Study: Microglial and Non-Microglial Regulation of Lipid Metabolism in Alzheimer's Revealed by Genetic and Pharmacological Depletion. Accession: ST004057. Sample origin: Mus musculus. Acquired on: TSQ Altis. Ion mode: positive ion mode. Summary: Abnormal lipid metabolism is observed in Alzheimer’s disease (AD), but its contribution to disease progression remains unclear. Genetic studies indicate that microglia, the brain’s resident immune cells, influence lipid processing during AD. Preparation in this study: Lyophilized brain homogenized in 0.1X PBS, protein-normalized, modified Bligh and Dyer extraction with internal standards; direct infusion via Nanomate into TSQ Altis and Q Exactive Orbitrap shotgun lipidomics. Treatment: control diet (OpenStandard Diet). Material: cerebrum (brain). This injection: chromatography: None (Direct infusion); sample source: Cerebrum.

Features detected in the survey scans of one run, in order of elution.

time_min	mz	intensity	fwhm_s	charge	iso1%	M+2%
1.38	957.6	2.1e5	34	-	-	-
1.38	729.0	2.1e5	14	-	-	-
1.38	926.1	2.0e5	30	-	-	-
1.38	932.1	1.9e5	6	-	-	-
1.38	991.8	1.8e5	17	-	-	-
1.38	609.1	1.8e5	9	-	-	-
1.38	600.9	1.7e5	18	-	-	-
1.39	915.3	2.3e5	5	-	-	-
1.39	970.8	2.3e5	10	-	-	-
1.39	950.3	1.9e5	47	-	-	-
1.39	992.2	1.8e5	45	-	-	-
1.39	605.5	1.8e5	5	-	-	-
1.39	986.4	1.7e5	13	-	-	-
1.39	972.9	1.7e5	9	-	-	-
1.39	625.8	1.7e5	31	-	-	-
1.39	889.3	1.6e5	22	-	-	-
1.40	748.8	5.7e5	6	-	-	-
1.40	713.7	2.4e5	10	-	-	-
1.40	976.3	2.0e5	21	-	-	-
1.40	617.4	2.0e5	16	-	-	-
1.40	946.5	2.0e5	23	-	-	-
1.40	936.0	1.8e5	26	-	-	-
1.40	705.7	1.7e5	13	-	-	-
1.40	917.0	1.7e5	18	-	-	-
1.40	628.1	1.4e5	18	-	-	-
1.42	896.3	2.9e5	12	-	-	-
1.42	686.6	2.1e5	59	-	-	-
1.42	866.0	1.8e5	10	-	-	-
1.43	923.7	2.2e5	42	-	-	-
1.43	979.7	2.1e5	17	-	-	-
1.43	964.7	1.9e5	5	-	-	-
1.43	649.2	1.8e5	36	-	-	-
1.43	685.4	1.8e5	9	-	-	-
1.43	963.2	1.6e5	4	-	-	-
1.43	714.1	1.5e5	7	-	-	-
1.44	667.0	2.4e5	17	-	-	-
1.44	941.6	2.4e5	57	-	-	-
1.44	911.6	2.3e5	30	-	-	-
1.44	925.2	1.7e5	19	-	-	-
1.44	863.1	1.7e5	6	-	-	-
1.44	620.3	1.5e5	4	-	-	-
1.46	651.1	2.4e5	16	-	-	-
1.46	853.2	2.4e5	10	-	-	-
1.46	883.1	2.2e5	6	-	-	-
1.46	989.2	2.0e5	38	-	-	-
1.46	997.3	2.0e5	4	-	-	-
1.46	961.9	1.6e5	7	-	-	-
1.47	894.4	2.2e5	15	-	-	-
1.47	964.5	1.9e5	37	-	-	-
1.47	618.7	1.9e5	17	-	-	-
1.47	614.9	1.8e5	18	-	-	-
1.47	926.9	1.8e5	19	-	-	-
1.47	959.7	1.8e5	20	-	-	-
1.47	602.3	1.7e5	26	-	-	-
1.47	962.2	1.5e5	5	-	-	-
1.47	606.0	1.5e5	10	-	-	-
1.48	913.4	3.1e5	8	-	-	-
1.48	719.1	2.7e5	25	-	-	-
1.48	981.3	2.2e5	27	-	-	-
1.48	604.4	2.0e5	19	-	-	-
1.48	910.5	2.0e5	33	-	-	-
1.48	665.5	1.9e5	51	-	-	-
1.48	632.9	1.9e5	10	-	-	-
1.48	884.8	1.9e5	5	-	-	-
1.48	902.9	1.8e5	12	-	-	-
1.48	987.1	1.6e5	10	-	-	-
1.48	616.0	1.4e5	5	-	-	-
1.50	972.6	2.1e5	26	1	98	-
1.50	905.6	2.0e5	26	-	-	-
1.50	984.6	2.0e5	32	-	-	-
1.50	921.4	1.9e5	10	-	-	-
1.50	607.6	1.5e5	19	-	-	-
1.51	846.4	3.0e5	12	-	-	-
1.51	667.4	3.0e5	18	-	-	-
1.51	872.4	2.4e5	32	1	59	-
1.51	672.1	2.3e5	18	-	-	-
1.51	731.9	2.2e5	6	-	-	-
1.51	703.4	2.0e5	40	-	-	-
1.51	992.7	2.0e5	25	-	-	-
1.51	998.7	1.9e5	15	-	-	-
1.51	988.4	1.9e5	14	-	-	-
1.51	620.8	1.8e5	10	-	-	-
1.51	658.1	1.5e5	8	-	-	-
1.52	866.5	2.6e5	21	-	-	-
1.52	690.9	2.1e5	8	1	71	-
1.52	922.8	2.0e5	21	-	-	-
1.52	721.7	1.8e5	10	-	-	-
1.52	968.3	1.8e5	19	-	-	-
1.52	627.1	1.3e5	7	-	-	-
1.54	947.8	2.2e5	22	-	-	-
1.54	928.8	2.0e5	33	-	-	-
1.54	676.9	2.0e5	6	-	-	-
1.54	954.7	1.9e5	33	1	81	-
1.54	610.9	1.3e5	8	-	-	-
1.55	717.4	3.1e5	38	-	-	-
1.55	896.5	2.9e5	14	-	-	-
1.55	959.4	2.2e5	6	-	-	-
1.55	932.8	2.1e5	6	-	-	-
1.55	702.0	1.8e5	6	-	-	-
1.55	715.0	1.8e5	22	-	-	-
1.55	937.1	1.6e5	18	-	-	-
1.55	634.8	1.6e5	7	-	-	-
1.55	617.9	1.6e5	6	-	-	-
1.55	954.2	1.5e5	6	-	-	-
1.55	664.1	1.4e5	14	-	-	-
1.56	961.6	1.7e5	6	-	-	-
1.56	632.0	1.4e5	10	-	-	-
1.56	666.0	1.3e5	7	-	-	-
1.58	995.9	2.1e5	16	-	-	-
1.58	656.1	1.7e5	14	-	-	-
1.58	942.4	1.6e5	8	-	-	-
1.58	636.7	1.6e5	14	-	-	-
1.58	859.0	1.6e5	9	-	-	-
1.59	689.3	2.8e5	24	-	-	-
1.59	895.8	2.4e5	10	-	-	-
1.59	916.0	2.4e5	6	-	-	-
1.59	892.9	2.2e5	17	-	-	-
1.59	963.4	1.9e5	18	-	-	-
1.59	958.7	1.8e5	21	-	-	-
1.59	974.1	1.8e5	13	-	-	-
1.59	962.6	1.7e5	10	-	-	-
1.59	652.8	1.7e5	6	-	-	-
1.59	998.3	1.7e5	9	-	-	-
1.59	925.6	1.6e5	4	-	-	-
1.59	949.1	1.6e5	6	-	-	-
1.59	950.0	1.6e5	20	-	-	-
1.59	861.9	1.6e5	8	-	-	-
1.60	969.5	2.6e5	31	-	-	-
1.60	880.5	2.4e5	9	-	-	-
1.60	678.1	2.1e5	19	-	-	-
1.60	882.1	2.0e5	6	-	-	-
1.60	910.0	1.6e5	21	-	-	-
1.60	625.9	1.3e5	16	-	-	-
1.60	642.8	1.3e5	14	-	-	-
1.62	971.4	2.6e5	41	-	-	-
1.62	886.3	2.4e5	24	-	-	-
1.62	707.2	2.2e5	6	-	-	-
1.62	944.5	2.2e5	26	-	-	-
1.62	953.4	1.8e5	7	-	-	-
1.62	606.5	1.4e5	6	-	-	-
1.63	690.2	2.3e5	9	-	-	-
1.63	966.8	2.2e5	18	-	-	-
1.63	978.2	1.7e5	26	-	-	-
1.63	635.2	1.6e5	10	-	-	-
1.63	706.2	1.6e5	16	-	-	-
1.64	986.7	1.7e5	16	-	-	-
1.66	823.0	5.5e5	13	-	-	-
1.66	861.6	2.4e5	38	-	-	-
1.66	827.3	2.4e5	6	-	-	-
1.66	661.1	2.3e5	19	-	-	-
1.66	973.4	2.3e5	10	-	-	-
1.66	979.1	2.2e5	19	-	-	-
1.66	884.8	2.1e5	13	-	-	-
1.66	657.7	1.9e5	34	-	-	-
1.66	883.4	1.8e5	11	-	-	-
1.66	646.9	1.8e5	14	-	-	-
1.67	746.3	6.3e5	19	-	-	-
1.67	710.9	4.9e5	3	-	-	-
1.67	826.3	2.6e5	21	-	-	-
1.67	733.1	2.1e5	6	-	-	-
1.67	924.3	2.0e5	15	-	-	-
1.67	991.6	1.8e5	17	-	-	-
1.67	618.3	1.7e5	14	-	-	-
1.67	664.5	1.4e5	15	-	-	-
1.68	893.6	2.2e5	18	-	-	-
1.68	875.7	2.1e5	32	-	-	-
1.68	961.1	1.9e5	16	-	-	-
1.68	928.2	1.8e5	14	-	-	-
1.68	917.2	1.4e5	4	-	-	-
1.68	643.9	1.3e5	24	-	-	-
1.70	946.0	2.2e5	18	-	-	-
1.70	659.6	2.0e5	41	-	-	-
1.70	948.8	2.0e5	34	-	-	-
1.70	965.0	1.8e5	6	-	-	-
1.70	862.2	1.7e5	6	-	-	-
1.70	879.9	1.6e5	6	-	-	-
1.70	627.1	1.6e5	8	-	-	-
1.70	865.0	1.4e5	10	-	-	-
1.71	897.4	3.2e5	10	-	-	-
1.71	677.5	2.5e5	7	-	-	-
1.71	600.9	1.7e5	7	-	-	-
1.71	887.1	1.6e5	6	-	-	-
1.71	629.0	1.4e5	12	-	-	-
1.71	628.1	1.3e5	13	-	-	-
1.72	750.8	4.7e5	17	-	-	-
1.72	824.4	4.2e5	43	-	-	-
1.72	899.2	3.0e5	4	-	-	-
1.72	688.6	2.6e5	10	-	-	-
1.72	648.7	2.1e5	33	1	45	-
1.72	917.6	2.0e5	37	-	-	-
1.72	985.1	1.9e5	12	-	-	-
1.72	962.4	1.8e5	9	-	-	-
1.72	925.8	1.5e5	5	-	-	-
1.72	619.6	1.5e5	7	-	-	-
1.72	616.0	1.3e5	7	-	-	-
1.74	829.6	3.3e5	36	-	-	-
1.74	901.6	2.3e5	19	-	-	-
1.74	947.4	2.1e5	22	-	-	-
1.74	868.1	1.8e5	7	-	-	-
1.74	904.4	1.8e5	5	-	-	-
1.74	998.8	1.5e5	6	-	-	-
1.74	663.6	1.4e5	10	-	-	-
1.74	642.0	1.4e5	14	-	-	-
1.75	715.3	1.8e5	8	-	-	-
1.76	982.2	2.1e5	14	-	-	-
1.76	953.2	2.0e5	11	-	-	-
1.76	941.9	1.9e5	15	-	-	-
1.76	878.2	1.9e5	24	-	-	-
1.76	609.6	1.6e5	21	-	-	-
1.78	942.7	2.1e5	12	-	-	-
1.78	647.7	2.0e5	10	-	-	-
1.78	601.2	2.0e5	10	-	-	-
1.78	951.1	1.9e5	15	-	-	-
1.78	958.2	1.9e5	23	-	-	-
1.78	618.6	1.6e5	10	-	-	-
1.78	666.5	1.4e5	4	-	-	-
1.79	932.5	2.3e5	7	-	-	-
1.79	677.0	2.0e5	10	-	-	-
1.79	983.9	1.9e5	17	-	-	-
1.79	951.4	1.7e5	6	-	-	-
1.79	644.5	1.7e5	14	-	-	-
1.79	876.0	1.7e5	16	-	-	-
1.80	853.2	2.2e5	10	-	-	-
1.80	869.2	2.0e5	8	-	-	-
1.80	905.9	2.0e5	27	-	-	-
1.80	993.3	1.8e5	16	-	-	-
1.80	946.5	1.8e5	6	-	-	-
1.82	705.2	2.2e5	11	-	-	-
1.82	936.7	2.2e5	42	-	-	-
1.82	956.0	1.9e5	6	-	-	-
1.82	999.4	1.8e5	27	-	-	-
1.82	926.6	1.7e5	17	-	-	-
1.82	901.9	1.5e5	5	-	-	-
1.82	620.4	1.4e5	22	-	-	-
1.83	912.4	2.0e5	31	-	-	-
1.83	960.6	1.8e5	8	-	-	-
1.83	904.0	1.8e5	3	-	-	-
1.83	617.2	1.4e5	9	-	-	-
1.83	685.2	1.2e5	14	-	-	-
1.84	749.9	2.3e5	5	-	-	-
1.84	922.3	2.0e5	12	-	-	-
1.86	911.3	2.0e5	12	-	-	-
1.86	912.3	1.9e5	3	-	-	-
1.86	606.7	1.4e5	14	-	-	-
1.87	667.1	1.9e5	13	-	-	-
1.87	656.8	1.4e5	4	-	-	-
1.88	823.1	3.8e5	6	-	-	-
1.88	621.0	2.6e5	4	-	-	-
1.88	861.6	2.3e5	11	-	-	-
1.88	622.2	2.0e5	5	-	-	-
1.90	732.3	4.0e5	6	-	-	-
1.90	904.4	1.7e5	4	-	-	-
1.90	989.4	1.3e5	4	-	-	-
1.91	648.9	1.9e5	5	-	-	-
1.95	893.8	1.8e5	3	-	-	-
